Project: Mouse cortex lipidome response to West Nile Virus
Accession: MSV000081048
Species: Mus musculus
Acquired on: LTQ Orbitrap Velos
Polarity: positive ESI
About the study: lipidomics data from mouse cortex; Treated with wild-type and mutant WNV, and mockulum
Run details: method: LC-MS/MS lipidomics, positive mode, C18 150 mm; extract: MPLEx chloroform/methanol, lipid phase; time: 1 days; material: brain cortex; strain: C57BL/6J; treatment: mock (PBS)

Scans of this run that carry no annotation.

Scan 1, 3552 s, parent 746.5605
strong (>30%): 605.631 184.122
medium (5-30%): 746.550 622.719 573.668
weak (<5%): 648.415 574.727 494.343

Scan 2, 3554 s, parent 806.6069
strong (>30%): 789.654 666.559 551.432 498.404 497.331 418.322 391.297 390.241
medium (5-30%): 709.884 665.647 645.355 627.705 552.330 449.825 417.425
weak (<5%): 655.966

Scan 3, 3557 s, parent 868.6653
strong (>30%): 183.985
medium (5-30%): 683.717 584.287 583.300 185.997 184.985
weak (<5%): 781.355

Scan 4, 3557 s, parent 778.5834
strong (>30%): 760.637 735.568 637.706 392.302
medium (5-30%): 655.617 615.635 393.322 387.382 364.276
weak (<5%): 503.543 394.376 379.386 184.153 164.025

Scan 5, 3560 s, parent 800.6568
strong (>30%): 782.578 757.586 638.728 620.728 184.042
medium (5-30%): 783.801 772.494 662.654 659.723 516.050 504.225 350.381 282.270
weak (<5%): 676.643

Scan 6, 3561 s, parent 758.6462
strong (>30%): 184.073
medium (5-30%): 578.586 294.315 284.294

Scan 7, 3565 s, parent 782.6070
strong (>30%): 184.073
medium (5-30%): 599.501 498.311 497.308 146.982
weak (<5%): 577.518 526.343

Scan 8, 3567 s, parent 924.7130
strong (>30%): 906.717 870.586 865.609 864.566 739.580 661.451 640.286
medium (5-30%): 907.699 905.973 892.903 879.892 868.622 862.016 854.569 842.494 837.610 812.541 801.640 669.595 662.333 651.596 623.633 611.570 572.587 557.796 455.082 317.164 289.018

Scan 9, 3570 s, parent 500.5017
strong (>30%): 445.474 444.329 443.315 427.237 392.384 304.302
medium (5-30%): 410.424

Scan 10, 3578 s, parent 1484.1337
strong (>30%): 780.647 392.274
medium (5-30%): 1030.913 955.001 762.716 704.668 639.714 563.489 389.386

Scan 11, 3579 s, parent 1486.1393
strong (>30%): 782.626 781.628 780.569 392.292
medium (5-30%): 1032.918 1031.916 1030.956 956.972 955.886 706.623 705.637 704.568 641.680 640.592 639.631 563.622 394.289 393.254 391.442 390.376 389.302

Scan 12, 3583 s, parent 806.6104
strong (>30%): 788.604 523.433 418.383 389.394 184.011
medium (5-30%): 763.602 665.731 626.793 525.411 417.430 390.350
weak (<5%): 614.825 551.701 495.325
